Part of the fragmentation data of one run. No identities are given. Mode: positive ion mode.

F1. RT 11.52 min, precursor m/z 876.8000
209.096 999
181.101 362
210.100 283
166.078 184
165.070 114
182.105 110
226.123 105
194.073 85
167.081 54
201.098 53
191.086 51
219.092 43
211.103 42

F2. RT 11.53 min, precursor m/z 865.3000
209.096 999
181.101 336
166.078 166
210.100 129
226.123 116
165.070 88
194.073 76
863.476 63
120.081 51
191.086 40
845.460 40

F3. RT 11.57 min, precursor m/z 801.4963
201.098 999
175.119 198
209.096 117
202.101 83
181.101 53
92.112 43

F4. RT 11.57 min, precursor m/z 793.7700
209.096 999
181.101 332
210.100 206
166.078 161
226.123 98
165.070 85
194.073 73
182.105 65
219.092 41
191.086 41

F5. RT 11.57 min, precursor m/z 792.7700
209.096 999
181.101 338
210.100 163
166.078 141
226.123 102
165.070 81
194.073 70
182.105 55
191.086 46
120.081 41

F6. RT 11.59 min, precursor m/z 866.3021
209.096 999
181.101 329
166.078 182
210.100 151
226.123 122
165.070 100
194.073 86
120.081 53
182.105 50
191.085 40

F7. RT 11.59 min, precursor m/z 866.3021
209.096 999
181.101 336
210.100 179
166.078 152
165.070 117
226.123 113
194.073 84
182.105 56
191.086 42
219.092 42

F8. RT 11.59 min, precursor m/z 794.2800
209.096 999
181.101 360
210.100 193
166.078 161
226.123 100
165.070 86
194.072 65
182.105 60
120.081 49
219.092 41

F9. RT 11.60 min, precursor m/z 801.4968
201.098 999
209.096 231
175.119 204
202.102 112
92.105 64
181.101 61

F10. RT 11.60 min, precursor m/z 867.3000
209.096 999
181.101 374
210.100 179
166.078 150
226.123 119
165.070 102
194.073 76
182.104 66
120.081 56
219.091 50
191.086 41

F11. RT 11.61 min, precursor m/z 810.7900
209.096 999
181.101 341
210.100 146
166.078 137
226.123 122
194.073 67
635.357 63
120.081 49
165.070 49

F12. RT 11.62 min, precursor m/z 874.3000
209.096 999
181.101 353
210.100 191
166.078 175
226.123 109
165.070 103
194.073 88
182.105 56
219.092 49
191.086 46

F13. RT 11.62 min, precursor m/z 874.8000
209.096 999
181.101 383
210.100 178
166.078 176
226.123 128
165.070 102
194.073 94
182.105 65
191.085 45

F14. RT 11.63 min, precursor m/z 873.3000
209.096 999
181.101 327
166.078 184
210.100 152
226.123 119
165.070 104
194.073 90
182.105 58
191.085 46

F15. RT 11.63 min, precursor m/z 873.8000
209.096 999
181.101 321
210.100 172
166.078 170
226.123 106
165.070 93
194.073 78
182.105 53
191.086 48
219.091 42

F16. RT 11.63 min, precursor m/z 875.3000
209.096 999
181.101 356
210.100 181
166.078 170
226.123 119
165.070 112
194.073 68
191.086 62
182.105 59

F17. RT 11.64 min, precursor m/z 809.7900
209.096 999
181.101 316
210.100 177
166.078 132
226.123 131
194.073 65
165.070 61
120.081 44
182.105 41
191.085 40

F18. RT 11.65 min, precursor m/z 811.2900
209.096 999
181.101 316
210.100 172
226.123 144
166.078 138
165.070 68
194.073 59
182.105 54
120.081 51

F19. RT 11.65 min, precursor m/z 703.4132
703.414 999
293.125 668
211.144 270
183.149 244
251.103 214
411.298 200
70.066 196
294.126 94
184.152 75
567.394 65
520.584 59
508.106 54
231.992 54
343.331 46

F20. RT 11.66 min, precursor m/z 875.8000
209.096 999
181.101 332
166.078 223
210.100 190
165.070 132
226.124 119
194.073 90
182.105 74

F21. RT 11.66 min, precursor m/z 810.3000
209.096 999
181.101 290
210.100 163
226.123 133
166.078 121
194.073 70
182.105 52
165.070 47
120.081 45

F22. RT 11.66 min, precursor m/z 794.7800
209.096 999
181.101 361
210.100 230
166.078 169
226.122 106
165.070 88
182.105 81
194.073 74
191.085 47
120.081 45
219.092 45

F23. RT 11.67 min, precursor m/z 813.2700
209.096 999
181.101 295
210.100 270
226.123 184
166.078 117
120.081 83
182.105 77

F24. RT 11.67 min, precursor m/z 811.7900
209.096 999
181.101 322
210.100 178
226.123 168
166.078 123
165.070 58
194.073 57
120.081 50
182.104 44
191.086 42

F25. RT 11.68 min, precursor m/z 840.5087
201.098 999
175.119 166
92.106 102
202.102 98

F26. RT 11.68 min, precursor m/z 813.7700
209.096 999
181.102 314
210.100 217
226.123 200
166.078 55
529.269 45
182.105 41
120.081 41

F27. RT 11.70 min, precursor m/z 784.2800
209.096 999
181.102 353
210.100 89
166.079 74
319.305 62
658.347 57

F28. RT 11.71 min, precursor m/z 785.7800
209.096 999
181.101 363
201.099 308
166.078 72
226.123 71
210.101 69
502.430 62
656.176 57
434.012 55
205.055 41

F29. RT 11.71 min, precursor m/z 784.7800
209.096 999
181.102 304
166.077 101
210.101 78
762.291 73
514.878 70
268.221 59
248.017 56
148.826 54
201.098 52
194.073 47

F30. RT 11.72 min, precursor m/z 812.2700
209.096 999
181.101 250
226.123 102
210.100 82
166.078 70
799.093 59
810.481 49
754.329 45
182.105 41

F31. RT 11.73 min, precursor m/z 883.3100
209.096 999
181.100 158
226.123 109
868.471 99
440.158 91
740.094 89
166.078 81
373.347 81
451.428 78
318.223 77
135.852 53
132.033 45

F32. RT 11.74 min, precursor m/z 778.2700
209.096 999
181.102 343
201.099 213
210.100 147
166.078 97
386.015 89
251.934 74
139.901 65

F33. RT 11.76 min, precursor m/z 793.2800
209.097 999
181.101 157
791.446 87
735.266 87
544.263 83
226.122 78
166.078 71
194.074 66
416.144 66
179.043 54
135.025 48

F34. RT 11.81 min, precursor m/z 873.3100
209.096 999
181.102 285
210.099 115
166.078 111
754.044 99
290.130 56
194.073 53
167.810 44

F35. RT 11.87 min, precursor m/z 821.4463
201.098 999
92.113 222
175.119 119
494.990 64
248.024 46

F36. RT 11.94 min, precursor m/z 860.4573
201.098 999
175.119 221
92.113 141
70.066 40
655.029 40

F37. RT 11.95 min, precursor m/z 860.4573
201.098 999
175.119 179
92.105 119

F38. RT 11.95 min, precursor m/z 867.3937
201.098 999
175.119 138
202.102 135

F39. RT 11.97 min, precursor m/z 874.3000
209.096 999
181.101 309
226.124 119
696.446 104
210.100 99
394.414 90
345.372 78
166.077 71
142.158 68
129.134 53

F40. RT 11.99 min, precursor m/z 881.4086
201.098 999
175.119 144
202.102 100
209.096 50

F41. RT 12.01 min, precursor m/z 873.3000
209.096 999
181.101 370
772.694 118
166.078 100
543.912 90
486.152 90
194.074 79
543.827 77
383.290 66
165.070 52

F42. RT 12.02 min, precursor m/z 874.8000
209.096 999
181.101 290
201.099 288
210.100 248
194.073 101
595.353 83
166.078 83
400.492 73

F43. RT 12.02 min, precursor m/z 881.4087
201.098 999
202.102 163
175.119 157
209.096 58

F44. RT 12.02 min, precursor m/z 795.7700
209.097 999
181.101 347
210.100 109
120.081 100
166.078 83
226.124 78
285.889 63
324.920 61
282.690 60
258.069 56
207.834 53

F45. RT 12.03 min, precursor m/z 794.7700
209.096 999
181.101 396
120.081 257
166.078 101
210.100 91
610.249 85
417.968 71
649.888 70
722.466 65
165.071 60
305.709 58
246.291 56
239.202 46

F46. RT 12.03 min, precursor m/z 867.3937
201.098 999
175.119 185
202.102 125

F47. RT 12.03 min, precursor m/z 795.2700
209.097 999
181.101 360
166.078 118
120.081 83
691.781 80
364.842 74
569.944 71
201.099 68
210.101 67
385.160 66
358.703 66
194.072 65
191.086 63
226.123 60
299.849 59
296.128 57
157.970 46
137.983 42

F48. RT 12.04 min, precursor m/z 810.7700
209.096 999
201.099 305
181.102 290
690.273 111
619.329 90
264.322 70
325.745 67
120.081 65
296.041 64
166.079 62
212.888 61

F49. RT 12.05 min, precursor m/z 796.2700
209.097 999
181.102 172
120.081 130
166.078 125
226.123 94
210.099 93
382.990 66
201.098 63
190.816 58
183.121 57
191.086 55

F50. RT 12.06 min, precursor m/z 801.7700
209.096 999
181.101 353
226.123 116
210.100 105
712.436 82
166.078 73
404.321 64
120.081 63
271.955 57
294.140 54
184.110 48
183.229 46

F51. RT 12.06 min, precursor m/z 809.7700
209.096 999
181.102 361
201.099 249
210.100 137
226.123 84
120.081 82
166.078 80
459.729 72
324.011 51
153.845 41

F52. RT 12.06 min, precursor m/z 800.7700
209.096 999
181.102 280
226.123 229
166.078 127
210.100 99
655.242 81
569.004 69
120.081 58
193.056 49
194.073 45

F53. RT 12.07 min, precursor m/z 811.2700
209.097 999
181.101 287
201.098 235
226.124 112
166.078 97
210.100 95
754.318 89
120.081 84
646.245 71
194.075 63
160.805 54
175.864 51
184.113 51
200.911 47
138.907 43

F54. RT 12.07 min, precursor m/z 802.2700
209.096 999
181.102 282
210.100 178
226.123 90
120.081 73
166.078 68
715.259 63
642.147 62
623.905 56
411.844 55
218.762 46
184.112 45
198.126 40

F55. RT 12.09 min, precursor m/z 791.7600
209.096 999
181.102 326
210.099 107
226.122 88
120.081 85
194.073 63
655.249 50
549.512 47
455.732 46
166.078 44

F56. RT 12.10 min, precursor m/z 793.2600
209.096 999
181.101 366
226.123 176
210.100 171
120.081 150
194.073 77
166.078 77
165.070 48
627.243 46

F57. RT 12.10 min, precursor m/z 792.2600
209.096 999
181.101 262
210.100 150
120.081 132
226.122 81
166.078 80
690.271 61
627.240 57
645.252 47
716.713 42
691.281 42
677.312 41

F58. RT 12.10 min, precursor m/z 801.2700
209.096 999
181.101 285
210.100 171
226.123 130
166.078 110
120.081 64
184.112 55
690.279 50
165.070 41

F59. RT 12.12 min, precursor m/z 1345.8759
1345.873 999
1274.999 76
361.072 71
915.626 70
362.153 69
303.953 59
281.338 55

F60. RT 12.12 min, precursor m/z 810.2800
209.096 999
181.101 290
166.078 154
201.098 123
210.099 118
226.123 76
120.081 52
690.282 47
620.850 43
662.358 41

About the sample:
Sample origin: Theonella swinhoei
Acquired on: Q Exactive
Preparation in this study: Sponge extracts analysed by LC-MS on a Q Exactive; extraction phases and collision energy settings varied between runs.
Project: Theonella swinhoei (white chemotype)
